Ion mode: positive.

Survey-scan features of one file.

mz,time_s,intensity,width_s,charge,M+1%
1214.194,231,5.0e1,4,-,-
409.186,231,4.4e1,4,-,-
607.604,231,4.1e1,4,-,-
318.035,231,2.8e1,4,-,-
609.099,231,2.4e1,5,-,-
636.085,231,2.1e1,4,-,-
598.136,232,1.3e1,4,-,-
422.163,232,6.6e1,4,-,-
600.099,232,3.4e1,3,-,-
123.078,232,1.1e1,5,-,-
374.066,233,5.2e1,4,-,-
1182.233,233,3.4e1,3,-,-
566.836,233,3.0e1,3,-,-
141.087,233,3.0e1,4,-,-
601.119,233,2.1e1,5,-,-
569.001,233,1.7e1,3,-,-
587.137,233,7.0e1,3,-,-
548.147,233,5.6e1,2,-,-
1129.298,233,5.4e1,2,-,-
593.119,234,1.9e1,4,-,-
233.084,234,5.5e1,3,-,-
128.952,234,4.1e1,4,-,-
111.016,235,2.8e1,4,-,-
209.152,235,6.3e1,3,-,-
1222.318,235,3.9e1,3,-,-
443.135,235,1.3e1,3,-,-
664.570,236,1.7e1,3,-,-
516.139,237,3.1e1,4,-,-
111.020,237,3.0e1,5,-,-
352.155,237,2.4e1,2,-,-
625.140,237,1.3e1,3,-,-
640.267,238,2.4e1,4,-,-
557.247,238,1.6e1,3,-,-
130.967,239,7.1e1,57,-,-
100.508,239,1.4e1,7,-,-
112.956,239,1.4e1,6,-,-
442.127,241,4.7e1,4,-,-
424.130,241,1.4e1,4,-,-
186.955,242,3.4e1,9,-,-
127.077,243,2.1e1,4,-,-
156.962,243,1.3e1,2,-,-
143.959,243,1.1e1,9,-,-
141.961,244,3.7e1,3,-,-
1182.223,244,2.3e1,3,-,-
111.983,244,2.1e1,4,-,-
182.966,244,1.8e1,7,-,-
956.120,244,5.7e1,3,1,82
1295.192,245,1.7e1,2,-,-
787.215,245,5.4e1,4,-,-
503.190,245,1.8e1,3,-,-
293.062,246,5.0e1,3,-,-
553.232,246,1.5e1,5,-,-
561.030,246,1.1e1,5,-,-
436.008,246,3.5e1,4,-,-
581.156,247,2.5e1,5,-,-
448.098,247,7.0e1,2,-,-
365.139,247,5.2e1,5,-,-
431.094,247,3.9e1,3,-,-
112.014,247,1.6e1,12,-,-
151.039,248,4.6e1,3,-,-
171.990,248,1.4e1,5,-,-
110.018,248,1.3e1,3,-,-
128.955,248,5.1e1,5,-,-
159.961,249,1.5e1,5,-,-
1152.257,249,1.9e1,4,-,-
311.039,249,1.6e1,3,-,-
581.146,249,1.4e1,6,-,-
902.141,249,1.4e1,2,-,-
664.070,250,6.3e1,5,-,-
591.602,250,4.1e1,3,-,-
1747.359,250,2.6e1,3,-,-
310.034,250,2.5e1,4,-,-
610.258,250,6.6e1,4,-,-
588.135,250,4.1e1,5,-,-
1694.483,250,2.1e1,2,-,-
111.981,250,1.6e1,4,-,-
659.090,251,2.5e1,4,-,-
567.932,251,1.6e1,5,-,-
181.050,252,4.7e1,4,-,-
186.958,252,4.0e1,5,-,-
611.158,252,3.5e1,4,-,-
111.984,252,2.4e1,6,-,-
634.231,253,1.8e1,4,-,-
141.958,253,4.8e1,13,-,-
177.052,253,2.0e1,5,-,-
610.266,254,6.5e1,4,-,-
592.241,254,2.4e1,4,-,-
114.971,254,1.2e1,5,-,-
801.241,255,3.3e1,2,-,-
112.015,255,2.3e1,9,-,-
158.007,256,1.3e1,4,-,-
529.043,257,5.3e1,4,-,-
945.651,257,3.4e1,2,-,-
563.209,257,2.0e1,4,-,-
596.935,258,4.5e1,4,-,-
633.125,258,2.8e1,5,-,-
636.258,258,1.8e1,4,-,-
694.078,258,1.7e1,5,-,-
435.221,258,1.4e1,4,-,-
112.959,259,1.7e1,10,-,-
159.969,260,1.6e1,4,-,-
110.017,260,1.2e1,3,-,-
137.060,261,4.1e1,3,-,-
156.974,261,1.3e1,4,-,-
112.020,262,2.0e1,7,-,-
742.220,262,1.7e1,3,-,-
147.045,263,3.3e1,2,-,-
761.206,263,2.4e1,4,-,-
111.979,263,2.0e1,4,-,-
100.509,263,1.2e1,11,-,-
536.220,263,4.5e1,9,-,-
105.033,263,4.3e1,3,-,-
461.193,263,3.4e1,3,-,-
664.074,263,2.8e1,6,-,-
407.052,263,1.9e1,3,-,-
811.109,264,5.5e1,4,-,-
771.215,264,4.3e1,3,-,-
756.195,264,3.6e1,4,-,-
755.177,264,3.0e1,3,-,-
110.013,264,1.4e1,5,-,-
791.182,264,3.1e1,4,-,-
123.079,264,3.1e1,3,-,-
836.192,265,3.3e1,2,-,-
840.124,265,3.2e1,5,-,-
657.179,265,1.2e1,4,-,-
842.132,265,2.2e1,3,-,-
625.750,265,1.9e1,3,-,-
143.110,265,1.4e1,4,-,-
724.098,265,1.3e1,3,-,-
341.044,266,1.6e1,3,-,-
545.187,266,1.4e1,2,-,-
340.049,266,2.7e1,3,-,-
768.083,266,1.9e1,3,-,-
593.147,267,2.0e1,7,-,-
579.168,267,5.1e1,7,-,-
169.977,267,1.6e1,4,-,-
155.036,268,1.8e1,5,-,-
145.927,268,1.7e1,2,-,-
110.017,268,1.6e1,4,-,-
115.966,268,1.5e1,8,-,-
128.952,268,6.4e1,15,-,-
154.983,268,1.7e1,5,-,-
737.075,269,3.1e1,4,-,-
496.218,269,2.0e1,3,-,-
479.208,270,2.9e1,8,-,-
771.209,270,5.7e1,5,-,-
611.168,270,2.5e1,4,-,-
715.128,271,4.7e1,4,-,-
169.974,271,1.5e1,5,-,-
141.958,272,4.7e1,7,-,-
145.931,274,2.0e1,9,-,-
112.015,275,2.3e1,21,-,-
789.208,276,1.9e1,5,-,-
112.960,276,1.7e1,5,-,-
163.131,277,2.4e1,5,-,-
182.965,277,1.4e1,8,-,-
141.961,278,4.8e1,5,-,-
110.017,278,1.8e1,13,-,-
268.041,279,3.2e1,4,-,-
358.142,279,6.2e1,3,-,-
316.061,279,6.2e1,2,-,-
669.163,279,5.2e1,4,-,-
340.073,279,4.8e1,3,-,-
137.058,279,2.0e1,3,-,-
145.049,279,1.3e1,4,-,-
539.240,280,2.5e1,3,-,-
342.141,280,2.4e1,3,-,-
787.209,281,7.0e1,4,-,-
577.161,281,3.8e1,4,-,-
148.051,281,1.3e1,4,-,-
331.153,282,5.8e1,3,-,-
115.966,282,1.8e1,6,-,-
111.987,282,2.6e1,9,-,-
186.959,283,5.4e1,11,-,-
114.969,283,1.4e1,3,-,-
145.933,283,2.4e1,8,-,-
171.993,283,1.3e1,7,-,-
186.954,284,4.4e1,10,-,-
625.170,284,2.2e1,5,-,-
199.987,284,1.1e1,4,-,-
111.980,285,2.5e1,11,-,-
128.951,285,7.0e1,17,-,-
344.257,285,1.9e1,4,-,-
115.966,286,1.8e1,7,-,-
143.956,286,1.5e1,3,-,-
596.163,287,2.1e1,6,-,-
171.989,289,1.2e1,3,-,-
186.955,289,4.2e1,6,-,-
110.019,289,1.7e1,5,-,-
169.976,290,1.9e1,4,-,-
823.210,290,6.8e1,2,-,-
143.958,290,1.3e1,3,-,-
679.077,291,2.9e1,4,-,-
763.185,291,5.0e1,4,-,-
398.059,291,2.1e1,4,-,-
814.153,291,1.6e1,5,-,-
177.052,292,5.4e1,4,-,-
1595.320,292,4.3e1,3,-,-
797.655,292,3.9e1,4,2,108
1564.334,292,3.6e1,3,-,-
795.124,292,5.6e1,5,1,40
914.116,292,1.4e1,4,-,-
158.004,292,1.1e1,5,-,-
773.932,293,4.3e1,5,-,-
785.198,293,2.5e1,5,-,-
1567.323,293,1.4e1,3,-,-
130.969,293,6.5e1,3,-,-
577.161,293,4.8e1,7,-,-
413.071,293,4.0e1,5,-,-
648.071,293,3.7e1,3,-,-
770.185,293,2.9e1,4,-,-
171.996,293,1.7e1,3,-,-
412.556,293,1.3e1,2,-,-
347.074,294,6.4e1,4,-,-
625.180,294,2.9e1,5,-,-
596.275,295,4.3e1,5,-,-
386.124,295,1.3e1,4,-,-
301.071,296,5.8e1,4,-,-
114.967,296,1.3e1,3,-,-
581.162,297,3.2e1,3,-,-
579.167,297,2.5e1,4,-,-
410.216,297,1.8e1,3,-,-
159.964,297,1.8e1,4,-,-
100.507,297,1.4e1,3,-,-
145.928,297,1.7e1,9,-,-
141.958,298,5.0e1,19,1,17
171.990,298,1.9e1,4,-,-
140.988,298,1.1e1,5,-,-
128.952,298,6.3e1,6,-,-
182.188,298,4.7e1,6,-,-
110.019,300,1.6e1,12,-,-
671.191,300,4.6e1,5,-,-
438.105,301,2.3e1,6,-,-
111.985,301,2.2e1,14,-,-
565.141,301,1.2e1,3,-,-
569.813,302,2.7e1,5,-,-
112.012,302,2.4e1,4,-,-
493.135,303,1.9e1,3,-,-
258.889,303,1.1e1,5,-,-
115.963,303,2.6e1,13,-,-
141.962,304,4.1e1,5,-,-
331.084,304,1.9e1,5,-,-
143.964,304,1.4e1,11,-,-
509.125,304,2.8e1,5,-,-
599.111,305,1.2e1,6,-,-
579.166,305,2.8e1,5,-,-
141.957,306,5.3e1,9,-,-
154.993,306,1.7e1,3,-,-
169.976,307,1.6e1,3,-,-
117.934,307,1.2e1,9,-,-
595.161,308,5.8e1,4,-,-
553.253,308,3.7e1,5,-,-
100.509,308,1.6e1,12,-,-
594.265,308,1.3e1,9,-,-
787.201,308,4.3e1,3,-,-
393.205,308,2.8e1,4,-,-
799.163,310,5.0e1,4,1,42
639.185,311,6.5e1,4,1,34
110.019,312,2.0e1,10,-,-
297.220,312,1.7e1,4,-,-
433.111,313,2.5e1,6,-,-
169.976,313,1.9e1,4,-,-
114.974,314,1.6e1,8,-,-
401.160,314,2.4e1,5,-,-
115.968,314,2.1e1,12,-,-
111.979,314,1.9e1,7,-,-
105.030,316,1.3e1,3,-,-
860.179,316,5.4e1,4,-,-
553.247,316,1.4e1,4,-,-
141.956,317,5.2e1,3,-,-
829.177,317,5.0e1,5,-,-
592.056,317,6.9e1,3,-,-
426.014,317,1.4e1,3,-,-
522.246,318,5.1e1,3,-,-
588.076,318,7.1e1,4,1,51
354.085,318,3.1e1,3,-,-
830.189,318,2.6e1,5,-,-
593.044,318,2.5e1,4,-,-
631.108,318,1.6e1,6,-,-
496.347,318,1.5e1,5,-,-
112.013,320,2.4e1,13,-,-
507.116,321,5.6e1,4,-,-
351.070,321,3.0e1,3,-,-
469.050,321,1.4e1,4,-,-
799.176,321,1.2e1,4,-,-
145.934,321,2.0e1,5,-,-
169.978,322,2.0e1,6,-,-
845.195,322,1.2e1,4,-,-
195.139,322,1.3e1,4,-,-
128.954,324,7.0e1,4,-,-
110.019,324,2.0e1,11,-,-
111.982,325,2.9e1,8,-,-
186.956,325,5.7e1,35,-,-
154.987,326,1.9e1,4,-,-
157.998,326,1.6e1,6,-,-
114.969,326,1.3e1,10,-,-
159.967,326,1.9e1,6,-,-
115.965,327,2.0e1,3,-,-
182.970,327,1.1e1,5,-,-
659.192,328,5.8e1,5,-,-
402.054,328,1.9e1,4,-,-
169.978,328,1.6e1,4,-,-
139.990,328,1.3e1,5,-,-
111.984,328,3.1e1,2,-,-
149.950,328,1.3e1,6,-,-
175.149,329,2.4e1,4,-,-
660.207,329,1.5e1,4,-,-
115.961,330,2.4e1,4,-,-
171.993,330,1.6e1,12,-,-
158.005,330,1.4e1,6,-,-
112.956,330,2.0e1,4,-,-
746.193,331,2.5e1,4,-,-
771.208,331,3.9e1,4,-,-
495.138,331,1.9e1,4,-,-
745.199,332,5.0e1,4,-,-
516.144,332,2.6e1,5,-,-
114.970,332,1.4e1,5,-,-
759.214,332,4.4e1,5,1,56
211.136,332,3.4e1,5,-,-
711.186,332,2.7e1,3,-,-
100.509,333,2.2e1,16,-,-
145.928,333,1.6e1,10,-,-
111.518,333,1.3e1,4,-,-
835.268,334,2.4e1,3,-,-
112.959,334,1.6e1,2,-,-
114.969,336,1.5e1,6,-,-
659.193,338,7.1e1,2,-,-
110.018,338,2.3e1,19,-,-
169.977,338,2.0e1,6,-,-
599.303,338,4.6e1,4,-,-
719.216,339,4.6e1,5,1,47
171.995,340,2.4e1,4,-,-
493.126,340,2.2e1,9,-,-
156.974,341,2.2e1,4,-,-
567.168,341,5.3e1,4,-,-
143.967,341,1.1e1,4,-,-
159.963,342,1.9e1,7,-,-
169.981,343,1.9e1,3,-,-
154.989,343,2.2e1,8,-,-
771.210,345,6.3e1,5,1,46
100.506,345,1.8e1,13,-,-
258.879,345,1.1e1,3,-,-
213.149,346,3.1e1,4,-,-
149.955,346,1.3e1,7,-,-
171.993,347,2.3e1,13,-,-
156.967,347,2.1e1,6,-,-
112.956,348,2.1e1,5,-,-
184.981,348,1.3e1,5,-,-
112.016,349,3.2e1,15,-,-
557.160,350,6.1e1,4,1,40
115.964,351,2.5e1,3,-,-
775.206,353,1.4e1,3,-,-
171.148,353,1.6e1,5,-,-
237.957,354,5.7e1,6,-,-
336.179,354,1.8e1,3,-,-
340.213,354,6.0e1,3,-,-
233.986,354,2.2e1,4,-,-
121.029,355,1.6e1,5,-,-
182.989,355,1.5e1,5,-,-
139.041,355,4.4e1,4,-,-
115.967,355,1.9e1,3,-,-
169.978,356,1.8e1,8,-,-
111.521,356,1.2e1,5,-,-
158.001,356,1.1e1,6,-,-
111.983,357,2.8e1,13,-,-
141.960,358,6.1e1,50,-,-
186.960,358,5.5e1,4,-,-
145.937,358,2.1e1,3,-,-
115.964,358,2.1e1,6,-,-
112.015,359,3.5e1,5,-,-
171.989,360,2.6e1,6,-,-
141.960,361,5.8e1,7,-,-
154.988,361,2.0e1,4,-,-
142.974,361,1.2e1,6,-,-
156.971,362,2.4e1,8,-,-
699.193,362,5.8e1,5,-,-
184.985,362,1.5e1,7,-,-
186.957,363,5.9e1,12,-,-
775.197,364,2.5e1,4,-,-
659.190,364,4.7e1,4,-,-
145.931,365,1.9e1,8,-,-
111.517,365,1.1e1,5,-,-
659.201,365,5.8e1,5,-,-
775.212,365,2.5e1,4,-,-
114.971,365,1.6e1,5,-,-
158.006,365,1.1e1,5,-,-
115.963,366,1.9e1,5,-,-
149.952,366,1.5e1,5,-,-
761.212,367,1.2e1,4,-,-
159.965,368,2.0e1,15,-,-
711.177,368,1.8e1,4,-,-
331.079,368,1.9e1,5,-,-
115.967,369,2.1e1,8,-,-
158.001,369,1.4e1,3,-,-
111.985,370,3.3e1,12,-,-
154.992,370,2.7e1,9,-,-
156.970,370,1.6e1,5,-,-
112.959,371,1.5e1,3,-,-
1461.736,372,1.4e1,2,-,-
137.979,372,1.1e1,5,-,-
